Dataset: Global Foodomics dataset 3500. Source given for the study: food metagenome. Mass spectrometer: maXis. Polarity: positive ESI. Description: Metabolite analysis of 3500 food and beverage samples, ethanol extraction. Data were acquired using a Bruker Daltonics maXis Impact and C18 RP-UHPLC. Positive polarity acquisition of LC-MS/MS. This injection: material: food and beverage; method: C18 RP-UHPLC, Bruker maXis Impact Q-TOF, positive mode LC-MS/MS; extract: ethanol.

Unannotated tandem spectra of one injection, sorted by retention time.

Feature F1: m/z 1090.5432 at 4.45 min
S (> 30 %): 1030.5201 1031.5258 1090.5416 | M (5–30 %): 145.0525 163.0610 253.1935 271.2018 365.2883 412.3274 1032.5233 1033.5428 | W (≤ 5 %): 146.0521 149.0970 166.1197 383.2985 1072.5173

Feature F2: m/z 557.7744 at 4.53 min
S (> 30 %): 457.2058 527.7650 528.2650 528.7714 536.7535 | M (5–30 %): 149.0953 255.2104 317.6873 326.6908 389.7081 416.3518 457.7085 470.7329 471.2361 518.7602 519.2521 529.2714 537.2552

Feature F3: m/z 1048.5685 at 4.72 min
S (> 30 %): 1048.5684 | W (≤ 5 %): 1045.5219

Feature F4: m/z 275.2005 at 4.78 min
S (> 30 %): 147.0438 153.0183 | M (5–30 %): 119.0490 154.0226 273.0759 | W (≤ 5 %): 91.0550 95.0854 97.0299 123.0446 137.0951 148.0486 151.0369 155.0225 189.0566 255.0639

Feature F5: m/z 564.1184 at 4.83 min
S (> 30 %): 273.0754 295.0588 347.0439 365.0547 | M (5–30 %): 147.0437 153.0196 274.0779 305.0312 311.0216 323.0435 329.0329 348.0450 366.0580 519.2607 | W (≤ 5 %): 275.0784 321.0612 475.0719 560.0951

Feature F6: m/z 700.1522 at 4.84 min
S (> 30 %): 273.0762 347.0425 | M (5–30 %): 147.0418 153.0193 274.0814 329.0336 348.0493 365.0558 366.0579 583.1059 601.1027 | W (≤ 5 %): 311.0253 539.1016 584.0939

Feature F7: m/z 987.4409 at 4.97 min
S (> 30 %): 987.4385 | W (≤ 5 %): 348.2630

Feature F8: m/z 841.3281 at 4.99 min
S (> 30 %): 684.2544 685.2590 | M (5–30 %): 163.0397 204.0654 325.1192 337.1162 339.1351 355.1281 357.1436 472.1824 474.1715 487.1576 522.2267 627.2440 652.2258 653.2267 789.2826 841.3276

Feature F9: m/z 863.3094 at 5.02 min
S (> 30 %): 831.2850 832.2931 863.3105 | M (5–30 %): 345.1426 631.2274 648.2353 649.2318 675.2236 706.2348 829.2629 833.2881 861.2936 | W (≤ 5 %): 541.1613 542.1692 674.2094 813.2632 848.2499

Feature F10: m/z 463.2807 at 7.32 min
S (> 30 %): 337.2742 | M (5–30 %): 98.9840 127.0182 155.0088 263.2335 338.2789 | W (≤ 5 %): 81.0724 95.0873 119.0844 123.1179 133.1006 137.1361 183.0388 201.0519 339.2762

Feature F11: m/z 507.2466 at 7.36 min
S (> 30 %): 170.9794 507.2461 | M (5–30 %): 124.9378 227.0053 461.2062 | W (≤ 5 %): 198.9745 325.2108 433.2102 462.2084 479.2116

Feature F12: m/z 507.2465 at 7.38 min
S (> 30 %): 170.9795 507.2456 | M (5–30 %): 124.9376 227.0031 325.2133 461.2031 479.2193 | W (≤ 5 %): 142.9501 245.0184 462.2044

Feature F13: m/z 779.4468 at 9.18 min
S (> 30 %): 184.0733 779.4449 | M (5–30 %): 146.9823 575.5092 597.4868 653.4396 654.4431 721.4822 | W (≤ 5 %): 125.0033 148.9931 373.1962 576.4948 598.4952 655.4521 722.4783

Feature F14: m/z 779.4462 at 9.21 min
S (> 30 %): 184.0730 | M (5–30 %): 146.9814 597.4891 653.4377 654.4384 721.4782 779.4479 | W (≤ 5 %): 125.0015 185.0763 575.5057 598.4877 722.4755

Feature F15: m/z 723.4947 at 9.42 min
S (> 30 %): 148.9976 597.4852 601.5158 723.4899 | M (5–30 %): 105.0692 443.2537 467.2524 551.5052 552.5082 575.5001 576.5012 595.4723 596.4695 598.4880 599.4974 602.5209 625.5110 721.4727

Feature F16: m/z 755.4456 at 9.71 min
S (> 30 %): 184.0739 | M (5–30 %): 629.4399 630.4378 755.4421 | W (≤ 5 %): 124.9992 185.0761 226.9510 413.2761 617.5544 628.5432 752.5234

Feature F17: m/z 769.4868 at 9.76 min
S (> 30 %): 184.0732 | M (5–30 %): 195.0038 629.5504 769.4818 | W (≤ 5 %): 124.9992 185.0760 487.2180 577.5162 578.5176 767.4768

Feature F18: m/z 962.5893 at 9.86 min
S (> 30 %): 962.5892 | M (5–30 %): 681.3470 683.3607 | W (≤ 5 %): 682.3477 684.3578 799.5332

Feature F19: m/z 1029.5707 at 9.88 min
S (> 30 %): 961.5850 962.5886 | M (5–30 %): 963.5959 | W (≤ 5 %): 721.3347 736.5437 964.5873 965.5921 983.5547

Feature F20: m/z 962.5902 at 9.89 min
S (> 30 %): 962.5901 | M (5–30 %): 681.3450 683.3610 | W (≤ 5 %): 682.3453 684.3688 736.5347 799.5354

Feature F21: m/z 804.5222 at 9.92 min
S (> 30 %): 736.5338 737.5388 | M (5–30 %): 146.9803 738.5386 739.5408 745.4756 747.4940 | W (≤ 5 %): 601.5220 623.4974 624.5090 746.4783 748.5026 758.5096 801.5338

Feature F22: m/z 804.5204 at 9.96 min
S (> 30 %): 736.5323 737.5352 | M (5–30 %): 623.5039 738.5369 745.4685 | W (≤ 5 %): 146.9804 746.4712 747.4882

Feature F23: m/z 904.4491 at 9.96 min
S (> 30 %): 736.5325 737.5367 | M (5–30 %): 738.5424 771.4868 | W (≤ 5 %): 772.4888

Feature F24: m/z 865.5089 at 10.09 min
S (> 30 %): 797.5174 798.5203 | M (5–30 %): 519.2892 799.5220 | W (≤ 5 %): 323.1967 335.2572 520.2888 559.2838 745.4791 800.5289 819.4841 819.5139

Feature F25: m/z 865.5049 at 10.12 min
S (> 30 %): 797.5174 798.5201 | M (5–30 %): 519.2908 799.5212 | W (≤ 5 %): 259.0811 335.2599 520.3024 559.2975 560.2880 798.4173 800.5277 819.5026 820.5072

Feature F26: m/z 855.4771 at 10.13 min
S (> 30 %): 797.5165 798.5212 | M (5–30 %): 519.2929 799.5229 | W (≤ 5 %): 184.0713 283.0185 520.2927 720.5300 800.5221

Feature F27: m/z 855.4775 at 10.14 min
S (> 30 %): 797.5165 798.5184 | M (5–30 %): 283.0191 519.2907 720.5397 799.5271 | W (≤ 5 %): 184.0747 520.3116 575.5103 800.5200

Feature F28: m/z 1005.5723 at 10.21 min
S (> 30 %): 937.5858 938.5873 | M (5–30 %): 939.5937 | W (≤ 5 %): 681.3550 940.6011 959.5900

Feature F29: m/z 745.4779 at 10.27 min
S (> 30 %): 148.9980 623.5012 745.4738 | M (5–30 %): 170.9799 184.0696 195.0028 216.9210 301.2116 325.2126 465.2378 467.2542 601.5203 602.5268 603.5375 604.5402 619.4761 624.5042 743.4673

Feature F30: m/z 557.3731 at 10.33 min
S (> 30 %): 148.9975 557.3726 | M (5–30 %): 167.0103 184.8896 449.3759 450.3903 | W (≤ 5 %): 151.0020

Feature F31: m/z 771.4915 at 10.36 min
S (> 30 %): 184.0733 771.4901 | M (5–30 %): 195.0044 519.2971 768.4727 769.4796 | W (≤ 5 %): 125.0019 185.0759 311.2569 323.1960 465.2318 487.2267 493.2773 495.2871 496.2913 520.2950 649.5159

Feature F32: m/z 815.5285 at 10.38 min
S (> 30 %): 815.5266 | M (5–30 %): 377.2664 745.4738 | W (≤ 5 %): 369.2415 378.2731 461.2471 535.2905 629.5632 746.4727

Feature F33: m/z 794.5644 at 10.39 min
S (> 30 %): 146.9819 337.2731 519.2931 521.3076 611.4987 735.4973 794.5671 | M (5–30 %): 195.0036 226.9487 263.2361 335.2602 612.5062 736.4892 791.4842

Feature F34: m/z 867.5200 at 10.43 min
S (> 30 %): 799.5324 800.5361 | M (5–30 %): 521.3077 801.5375 | W (≤ 5 %): 337.2783 519.2945 520.2995 522.3148 559.2768 561.3015 562.3007 802.5396 821.5201 822.5228

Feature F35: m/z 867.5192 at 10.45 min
S (> 30 %): 799.5316 800.5344 | M (5–30 %): 519.2925 521.3117 801.5379 | W (≤ 5 %): 520.2977 802.5386 821.5186 822.5228

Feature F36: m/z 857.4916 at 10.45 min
S (> 30 %): 799.5327 800.5349 | M (5–30 %): 519.2962 801.5425 | W (≤ 5 %): 520.2964 521.3016 522.3124 802.5443

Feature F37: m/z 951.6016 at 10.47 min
S (> 30 %): 951.5991 | W (≤ 5 %): 745.4777

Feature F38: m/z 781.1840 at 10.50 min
S (> 30 %): 165.0907 184.0732 | M (5–30 %): 124.9982 146.9811 216.9236 597.4835 598.4879 653.5496 721.4719 778.5475 779.5576 781.1898

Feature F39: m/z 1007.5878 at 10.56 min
S (> 30 %): 939.6036 940.6085 | M (5–30 %): 941.6059 | W (≤ 5 %): 683.3405 699.3521 939.7274 942.6113

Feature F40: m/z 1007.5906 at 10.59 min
S (> 30 %): 939.6005 940.6070 | M (5–30 %): 941.6151 | W (≤ 5 %): 837.5331 940.4946

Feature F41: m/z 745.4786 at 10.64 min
S (> 30 %): 148.9973 619.4709 745.4730 | M (5–30 %): 195.0020 301.2201 465.2368 467.2491 489.2274 597.4885 598.4980 599.5008 601.5241 602.5211 620.4706 621.4725 623.5045 624.5069 743.4597

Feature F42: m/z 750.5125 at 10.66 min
S (> 30 %): 148.9969 601.5189 623.4983 | M (5–30 %): 161.1299 167.0098 465.2357 466.2419 599.5001 621.4824 622.4810 624.5023 625.5211 746.4731 747.4869 748.4965 750.5145

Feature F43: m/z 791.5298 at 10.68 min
S (> 30 %): 791.5276 | M (5–30 %): 377.2644 | W (≤ 5 %): 216.9202 226.9530 378.2747 437.2485 611.4905 789.5569

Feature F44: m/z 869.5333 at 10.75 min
S (> 30 %): 801.5484 802.5528 | M (5–30 %): 521.3075 803.5574 | W (≤ 5 %): 259.0803 281.0614 522.3065 561.3033 562.3047 801.4330 804.5579 823.5367 824.5216

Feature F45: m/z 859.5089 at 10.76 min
S (> 30 %): 801.5494 802.5518 | M (5–30 %): 521.3108 803.5580 | W (≤ 5 %): 522.3080 804.5592

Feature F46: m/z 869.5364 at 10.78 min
S (> 30 %): 801.5486 802.5519 | M (5–30 %): 521.3082 803.5542 | W (≤ 5 %): 325.2047 522.3091 523.3182 561.2980 745.4807 801.4482 801.6534 804.5570 823.5286 824.5377

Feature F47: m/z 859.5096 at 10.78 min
S (> 30 %): 801.5494 802.5524 | M (5–30 %): 521.3123 803.5548 | W (≤ 5 %): 522.3185 605.2333 804.5587

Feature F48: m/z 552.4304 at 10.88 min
S (> 30 %): 550.6299 | M (5–30 %): 80.9482 105.0695 119.0849 133.1001 145.1042 175.1499 209.1315 235.1476 | W (≤ 5 %): 159.1167 171.1159

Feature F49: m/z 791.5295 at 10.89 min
S (> 30 %): 791.5278 | M (5–30 %): 511.2868 535.2855 | W (≤ 5 %): 184.8887 218.9154 226.9497 507.2883 615.4871 788.5994 789.5547

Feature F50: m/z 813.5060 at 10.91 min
S (> 30 %): 813.5097 | M (5–30 %): 301.2118 533.2714 557.2691 745.4814 746.4717 | W (≤ 5 %): 279.0400 313.2708 558.2651

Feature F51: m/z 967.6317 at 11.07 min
S (> 30 %): 967.6321 | M (5–30 %): 683.3645 | W (≤ 5 %): 745.4757

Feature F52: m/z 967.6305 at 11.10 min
S (> 30 %): 967.6345 | M (5–30 %): 683.3716 777.5446 778.5563 | W (≤ 5 %): 521.2961

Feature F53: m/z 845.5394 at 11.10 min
S (> 30 %): 777.5479 778.5522 | M (5–30 %): 779.5612 | W (≤ 5 %): 497.3033 521.3149 522.3100 777.4481 779.4982 780.5465 799.5313 800.5374

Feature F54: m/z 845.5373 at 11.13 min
S (> 30 %): 777.5495 778.5537 | M (5–30 %): 779.5516 | W (≤ 5 %): 497.3138 799.5253 843.5443

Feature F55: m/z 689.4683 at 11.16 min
S (> 30 %): 148.9979 689.4678 | M (5–30 %): 216.9218 218.9241 226.9492 284.1164 317.8756 686.4417 687.4459

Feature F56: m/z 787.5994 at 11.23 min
S (> 30 %): 187.0366 787.6003 | M (5–30 %): 216.9223 226.9522 623.5594 785.4691

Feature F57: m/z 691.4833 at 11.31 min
S (> 30 %): 148.9975 691.4819 | M (5–30 %): 284.1167 583.4841 689.4643 | W (≤ 5 %): 150.0020 167.0033 216.9231 226.9524 295.8943 317.8764 352.1747 565.4757 566.4849 584.4876

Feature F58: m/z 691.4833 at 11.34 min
S (> 30 %): 148.9976 691.4825 | M (5–30 %): 583.4869 584.4914 | W (≤ 5 %): 150.0012 151.0046 158.9635 167.0088 216.9230 284.1156 285.1179 316.1063 317.8770 565.4774 566.4797 567.4836 585.4941

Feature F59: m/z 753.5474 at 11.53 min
S (> 30 %): 497.3105 753.5487 | M (5–30 %): 148.9960 498.3099 624.4974 639.5042 750.5095 | W (≤ 5 %): 216.9210 239.2363 317.8774 640.5004

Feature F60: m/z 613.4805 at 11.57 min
S (> 30 %): 613.4796
